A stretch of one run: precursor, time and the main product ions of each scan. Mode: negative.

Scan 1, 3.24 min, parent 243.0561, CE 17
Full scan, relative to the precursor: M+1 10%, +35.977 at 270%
104.995:10 108.046:11 110.020:97 122.018:21 128.989:6 134.022:11 140.023:15 145.968:14 147.022:11 165.049:26 165.086:100 165.988:9 166.051:9 166.088:23 180.004:10 200.092:9 203.056:6 216.142:7 216.976:10 223.987:7 226.978:8 243.055:12

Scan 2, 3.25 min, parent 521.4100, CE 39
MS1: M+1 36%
143.068:47 155.066:39 243.190:23 249.181:51 252.110:37 253.216:27 267.191:51 268.194:32 269.206:27 272.225:28 292.976:24 297.233:32 328.984:25 345.967:25 361.301:34 391.311:24 441.405:25 441.985:26 459.411:100 503.401:39 504.402:24 521.411:53

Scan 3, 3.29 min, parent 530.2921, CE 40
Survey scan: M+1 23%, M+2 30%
152.990:2 168.039:3 224.063:9 242.073:2 255.226:100 256.229:21

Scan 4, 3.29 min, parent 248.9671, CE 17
134.035:1 140.992:1 189.988:2 205.153:1 248.966:100

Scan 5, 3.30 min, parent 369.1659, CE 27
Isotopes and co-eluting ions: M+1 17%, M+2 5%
108.987:1 119.029:1 129.052:1 138.027:2 143.036:1 190.990:1 208.898:1 216.981:1 251.126:1 283.974:1 311.126:1 330.970:2 369.167:100

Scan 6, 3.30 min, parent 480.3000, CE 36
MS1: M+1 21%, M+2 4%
168.040:8 224.063:8 255.226:100 256.229:20

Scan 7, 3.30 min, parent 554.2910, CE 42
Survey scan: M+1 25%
152.992:4 168.039:7 224.063:21 242.071:5 279.225:100 280.230:28 281.241:59 282.244:11 283.257:29

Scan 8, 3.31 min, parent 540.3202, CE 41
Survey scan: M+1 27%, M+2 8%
115.037:2 127.110:2 168.039:10 170.015:2 224.061:12 242.070:4 255.226:100 256.229:18 298.242:2 315.249:3 316.252:4 364.972:2 492.331:3

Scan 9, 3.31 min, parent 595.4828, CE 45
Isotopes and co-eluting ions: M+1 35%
125.094:12 127.108:17 155.104:12 171.099:18 279.227:100 280.230:16 281.244:40 295.215:11 297.237:42 298.236:11 313.232:32 314.236:12 315.246:65 316.252:20 373.335:16 374.343:11 559.450:23 560.460:13 577.467:44 578.471:30 579.449:14 595.482:54

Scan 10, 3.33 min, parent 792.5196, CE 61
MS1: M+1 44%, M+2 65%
126.917:2 168.037:18 224.064:6 255.226:62 256.230:10 279.226:100 280.229:21 281.241:31 282.243:5

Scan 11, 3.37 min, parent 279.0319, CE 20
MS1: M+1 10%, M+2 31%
108.043:14 110.022:91 111.017:100 112.035:13 132.986:22 140.031:34 141.038:11 148.079:13 152.029:15 164.990:15 173.993:20 194.077:11 200.026:11 200.048:39 201.048:18 216.982:13 238.047:11 238.967:15 239.049:17 243.052:38 244.066:13 251.027:14

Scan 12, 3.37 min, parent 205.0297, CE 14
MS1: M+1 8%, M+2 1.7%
111.005:100 111.987:3 112.006:5 123.028:2 154.997:2 158.984:3 166.994:2 187.990:3

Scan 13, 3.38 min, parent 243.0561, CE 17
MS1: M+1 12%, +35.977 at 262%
108.021:9 110.020:32 111.019:6 113.047:5 122.019:7 124.037:5 125.095:5 128.000:7 129.965:4 152.022:10 153.018:10 165.048:7 165.087:100 166.095:4 183.009:4 184.852:5 200.049:11 203.024:3 216.979:5 223.014:4 223.976:4 243.053:5

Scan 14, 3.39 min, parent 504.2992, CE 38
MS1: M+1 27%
145.041:3 152.991:8 168.012:3 168.038:15 170.043:3 171.092:3 204.986:3 224.063:14 227.193:11 255.223:4 261.208:3 268.963:3 279.226:100 280.231:19 281.181:3 281.240:54 282.222:4 282.244:11 283.255:39 334.280:3 486.393:2 489.351:3

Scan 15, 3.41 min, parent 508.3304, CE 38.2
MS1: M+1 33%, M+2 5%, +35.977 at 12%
117.032:3 149.013:3 152.992:8 160.997:3 168.038:7 198.153:2 223.034:3 224.064:8 235.096:2 242.068:4 252.959:3 283.257:100 284.259:21 285.257:2 297.234:4 315.194:5 315.239:5 369.988:3 402.975:3 410.969:3 451.982:2 493.373:4

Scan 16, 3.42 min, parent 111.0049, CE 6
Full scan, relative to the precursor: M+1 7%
111.004:100 111.471:7

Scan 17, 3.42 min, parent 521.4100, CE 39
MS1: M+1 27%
127.113:36 143.064:73 155.058:40 182.997:34 195.142:46 207.135:44 265.048:50 267.184:65 269.208:56 272.221:42 315.249:36 359.272:41 377.338:49 381.007:39 391.309:58 400.987:35 403.317:69 405.332:42 459.408:100 485.394:49 504.397:46 521.412:61

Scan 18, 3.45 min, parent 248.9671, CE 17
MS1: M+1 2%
107.046:2 120.015:1 120.867:2 165.025:3 191.983:2 248.967:100

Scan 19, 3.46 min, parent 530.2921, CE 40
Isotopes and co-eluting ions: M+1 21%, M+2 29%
152.992:4 168.038:3 224.062:6 255.227:100 256.229:25

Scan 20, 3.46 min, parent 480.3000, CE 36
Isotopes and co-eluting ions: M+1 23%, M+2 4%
168.037:8 224.063:7 255.227:100 256.230:16 257.232:2

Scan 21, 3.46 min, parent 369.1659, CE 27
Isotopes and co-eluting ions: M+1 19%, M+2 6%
104.992:2 106.026:2 126.897:4 144.044:3 151.017:2 151.030:4 155.196:3 168.957:2 192.983:3 199.170:2 205.995:3 215.120:2 226.920:3 238.993:3 246.153:2 249.991:3 257.981:2 299.948:5 311.158:3 312.141:2 312.978:3 369.166:100

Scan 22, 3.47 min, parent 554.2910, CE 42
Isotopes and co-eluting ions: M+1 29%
152.990:7 168.038:11 224.063:13 242.074:6 279.226:100 280.229:25 281.242:47 282.244:12 283.258:32 495.414:2 539.435:3

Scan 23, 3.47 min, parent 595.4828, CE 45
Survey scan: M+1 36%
100.035:10 102.954:20 141.126:13 169.118:12 171.095:20 172.140:13 279.227:100 280.223:17 281.244:32 297.236:59 298.205:14 298.240:18 313.236:12 314.235:16 315.247:58 316.251:17 515.470:13 559.459:24 560.466:15 577.443:17 577.476:24 578.466:16

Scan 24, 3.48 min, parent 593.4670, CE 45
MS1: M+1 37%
139.107:18 141.123:34 155.102:15 171.096:40 201.108:24 277.206:34 278.217:23 279.225:93 280.228:25 281.238:26 295.221:25 297.236:92 298.237:21 313.231:29 315.245:100 557.446:29 559.466:38 575.453:32 576.456:26 577.467:43 578.474:20 593.462:36

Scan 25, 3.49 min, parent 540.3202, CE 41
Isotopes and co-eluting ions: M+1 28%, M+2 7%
111.002:3 127.108:3 153.087:3 168.037:5 208.161:2 224.063:14 225.067:4 242.072:4 248.986:2 253.205:2 255.226:100 256.227:14 297.237:3 313.232:3 315.230:3 315.244:7 316.221:3 316.249:7

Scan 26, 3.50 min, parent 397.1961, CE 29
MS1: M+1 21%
101.020:4 117.013:5 122.971:6 165.079:7 166.832:9 168.035:5 170.923:4 218.990:4 248.144:5 278.975:4 288.983:6 294.960:4 310.059:5 332.980:3 339.192:9 340.149:5 340.191:7 351.355:5 376.981:6 379.021:4 379.316:6 397.196:100

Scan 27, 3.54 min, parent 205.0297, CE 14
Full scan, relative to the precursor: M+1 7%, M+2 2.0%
100.048:2 108.874:3 111.004:100 112.009:14 112.984:6 113.010:3 118.025:5 125.870:17 128.992:3 134.968:5 143.002:4 143.031:18 144.014:4 163.033:8 177.963:3 186.004:3 205.026:5

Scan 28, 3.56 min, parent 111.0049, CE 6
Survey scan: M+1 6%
111.003:100

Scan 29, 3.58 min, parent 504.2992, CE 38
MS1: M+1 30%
127.832:4 129.049:3 141.124:2 152.989:5 168.038:9 224.064:17 227.194:6 228.203:2 242.069:3 248.983:3 274.976:3 279.225:100 280.228:20 281.193:2 281.242:44 282.245:11 283.258:34 293.163:2 316.970:2 368.016:2 372.202:3 450.354:3

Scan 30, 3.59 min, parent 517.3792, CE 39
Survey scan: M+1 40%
106.101:28 115.035:53 125.871:32 136.992:29 181.116:35 216.105:29 241.210:86 258.991:31 277.208:31 285.213:37 315.992:28 317.284:29 384.317:35 409.130:43 437.353:31 455.374:31 475.407:37 485.386:34 499.374:84 501.383:100 503.385:37 517.379:63

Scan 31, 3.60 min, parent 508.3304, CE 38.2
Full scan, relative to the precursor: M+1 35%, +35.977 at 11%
113.092:3 139.109:2 141.121:4 152.993:5 168.039:5 171.097:5 224.060:13 240.969:3 252.192:2 259.175:4 278.973:2 283.206:3 283.257:100 284.261:9 285.248:3 285.265:2 292.986:3 315.245:3 316.970:3 431.380:2 467.404:3 491.365:3

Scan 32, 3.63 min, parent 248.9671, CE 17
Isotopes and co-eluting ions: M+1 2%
105.918:1 145.989:1 191.010:2 202.982:1 248.966:100

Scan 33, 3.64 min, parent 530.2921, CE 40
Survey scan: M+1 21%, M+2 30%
168.038:4 224.060:6 255.226:100 256.230:20

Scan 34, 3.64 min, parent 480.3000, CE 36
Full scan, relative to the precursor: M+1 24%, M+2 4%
168.036:4 224.063:9 255.227:100 256.232:15 257.229:2

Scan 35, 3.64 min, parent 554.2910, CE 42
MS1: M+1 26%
152.990:4 168.037:9 224.065:14 242.070:3 279.226:100 280.193:2 280.229:27 281.241:54 282.245:10 283.206:2 283.256:22 495.440:4

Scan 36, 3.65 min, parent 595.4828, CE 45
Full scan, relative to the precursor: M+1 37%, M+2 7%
111.075:15 127.109:22 139.109:16 171.060:15 171.099:17 199.121:16 279.226:100 281.243:63 295.220:36 297.236:83 298.239:28 313.230:49 315.248:65 316.250:35 393.319:15 515.477:15 559.463:41 560.469:18 577.475:66 578.474:37 579.470:17 595.477:57

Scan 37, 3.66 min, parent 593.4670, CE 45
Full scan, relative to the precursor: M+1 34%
127.109:12 171.097:20 201.100:12 277.210:35 279.226:89 280.230:14 281.237:23 295.220:16 297.235:81 313.225:25 315.249:100 316.228:12 316.250:20 371.325:14 557.449:31 558.449:13 559.459:19 575.456:18 576.461:16 577.472:46 578.479:22 593.466:19

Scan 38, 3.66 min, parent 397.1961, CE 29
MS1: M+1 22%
101.022:7 135.998:4 139.036:4 178.958:3 180.968:3 217.002:4 251.000:6 268.996:4 278.282:4 288.994:6 302.975:4 311.982:5 313.970:4 326.884:4 328.220:8 332.969:6 339.158:8 339.197:6 357.993:5 360.969:7 378.943:4 397.198:100

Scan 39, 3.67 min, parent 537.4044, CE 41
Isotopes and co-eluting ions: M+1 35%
141.125:6 168.039:3 179.173:4 223.165:3 224.063:8 241.174:3 253.209:3 255.226:100 256.227:5 259.185:5 279.223:6 297.234:11 313.230:4 315.246:31 316.249:6 333.272:4 475.403:6 501.385:3 502.391:2 519.397:7 521.398:3 537.408:8

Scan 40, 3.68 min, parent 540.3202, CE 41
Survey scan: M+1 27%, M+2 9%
111.005:3 143.005:2 152.992:5 156.984:2 168.035:10 169.009:6 171.117:2 196.935:2 205.155:2 224.061:7 242.059:3 255.226:100 256.211:5 256.230:30 257.230:3 269.242:10 297.239:3 298.232:3 315.248:9 316.249:6 522.413:3

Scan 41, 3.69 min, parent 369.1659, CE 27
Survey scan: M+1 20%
142.964:4 156.980:6 162.008:3 165.065:3 166.863:3 183.006:4 192.983:8 196.070:4 208.904:11 224.922:4 225.987:4 226.916:6 239.926:3 242.977:8 247.185:4 261.146:4 297.144:5 297.174:4 308.944:4 312.166:5 323.324:4 369.165:100

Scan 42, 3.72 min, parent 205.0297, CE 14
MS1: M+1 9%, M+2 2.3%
111.005:100 112.003:9 115.033:3 119.029:3 121.034:2 135.001:2 143.030:7 144.027:4 160.838:5 205.031:4

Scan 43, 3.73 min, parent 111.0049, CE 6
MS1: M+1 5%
110.997:100

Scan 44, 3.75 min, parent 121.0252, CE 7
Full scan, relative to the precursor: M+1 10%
121.024:100

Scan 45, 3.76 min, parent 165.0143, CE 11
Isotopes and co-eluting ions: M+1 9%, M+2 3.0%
105.021:14 121.025:100 121.052:4 132.859:67 147.050:21

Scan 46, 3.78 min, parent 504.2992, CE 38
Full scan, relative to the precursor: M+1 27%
120.958:3 143.067:5 152.986:4 154.039:3 165.089:3 168.013:3 168.037:5 175.045:3 224.063:22 227.195:12 228.195:7 242.070:3 279.225:100 280.230:19 281.242:47 282.208:3 282.243:9 283.216:4 283.256:25 338.257:3 364.038:3 378.972:3

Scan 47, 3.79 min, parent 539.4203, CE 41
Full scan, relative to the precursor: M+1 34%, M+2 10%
111.004:3 141.123:3 152.992:4 168.035:5 169.008:4 171.096:2 224.063:5 255.226:100 256.228:9 257.234:4 279.227:2 280.227:2 297.237:10 298.237:2 315.244:22 316.248:4 495.427:2 521.408:5 522.411:3 539.420:5

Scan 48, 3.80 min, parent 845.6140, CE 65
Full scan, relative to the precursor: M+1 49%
168.038:100 169.041:3

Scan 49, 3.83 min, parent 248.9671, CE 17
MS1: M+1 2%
191.000:1 200.987:1 202.987:1 223.034:1 248.965:100

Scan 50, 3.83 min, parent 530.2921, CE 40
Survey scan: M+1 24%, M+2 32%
152.992:3 168.038:3 224.063:9 255.227:100 256.229:15 257.232:2

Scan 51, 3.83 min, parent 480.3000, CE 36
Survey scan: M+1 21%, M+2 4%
126.995:2 139.105:3 152.991:2 168.037:8 171.005:2 215.143:2 224.064:14 255.225:100 256.231:20 257.230:3 269.254:2 441.972:3

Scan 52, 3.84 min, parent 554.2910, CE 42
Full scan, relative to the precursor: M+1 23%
152.990:7 168.039:5 168.994:2 224.042:2 224.062:19 242.073:6 258.992:2 279.225:100 280.230:31 281.194:4 281.241:42 282.243:9 283.257:24 495.447:2 537.457:2

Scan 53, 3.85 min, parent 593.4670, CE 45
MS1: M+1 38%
125.090:12 153.125:9 171.097:36 201.106:12 277.210:21 279.227:66 281.244:30 295.220:21 295.249:9 297.235:54 298.239:15 313.229:21 315.247:100 316.249:15 516.470:10 557.440:11 559.446:17 559.465:14 575.450:22 577.471:30 578.487:9 593.470:14

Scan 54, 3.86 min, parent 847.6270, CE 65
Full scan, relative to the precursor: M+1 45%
168.038:100 169.040:3 797.633:3

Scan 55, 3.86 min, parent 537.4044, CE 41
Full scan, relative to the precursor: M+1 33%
115.036:5 152.991:6 168.040:4 181.117:3 213.182:4 224.061:9 255.226:100 256.228:6 279.227:5 297.236:6 298.239:3 315.246:34 316.249:4 333.274:6 457.348:4 475.406:8 493.412:4 501.383:4 519.399:8 520.391:5 521.409:4 537.398:5

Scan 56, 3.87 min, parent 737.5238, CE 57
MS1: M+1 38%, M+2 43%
168.038:100 169.041:4 687.534:3

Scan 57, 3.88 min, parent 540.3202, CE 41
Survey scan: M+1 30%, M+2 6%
111.007:3 112.978:2 130.983:2 152.990:3 168.040:4 169.008:6 171.092:2 224.063:13 227.745:2 242.060:3 242.072:3 254.992:2 255.227:100 256.189:4 256.227:17 281.232:3 315.244:5 316.247:6 328.978:3 337.182:2 463.956:2 523.425:3

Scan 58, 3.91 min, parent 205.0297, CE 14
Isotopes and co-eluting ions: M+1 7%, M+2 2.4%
101.020:4 111.005:100 111.026:2 112.007:9 112.980:7 113.010:7 115.036:3 143.027:12 144.027:3 145.017:6 156.981:7

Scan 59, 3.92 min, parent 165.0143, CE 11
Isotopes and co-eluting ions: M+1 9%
111.006:5 114.995:39 121.025:100 122.034:8 122.138:6 132.865:28 146.996:12

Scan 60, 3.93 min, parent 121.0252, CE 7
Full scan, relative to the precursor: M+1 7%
121.024:100

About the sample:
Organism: Homo sapiens
Instrument: Agilent 6550 QTOF
Preparation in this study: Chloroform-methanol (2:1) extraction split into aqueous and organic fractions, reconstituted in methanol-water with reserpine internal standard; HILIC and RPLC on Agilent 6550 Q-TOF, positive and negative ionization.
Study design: Case-control metabolomics of follicular fluid from women undergoing IVF, comparing women with unexplained infertility to controls whose male partners had abnormal semen parameters. Samples were analysed by HILIC and reversed-phase LC-MS/MS in positive and negative modes.
Method: HILIC negative mode
Material: follicular fluid
This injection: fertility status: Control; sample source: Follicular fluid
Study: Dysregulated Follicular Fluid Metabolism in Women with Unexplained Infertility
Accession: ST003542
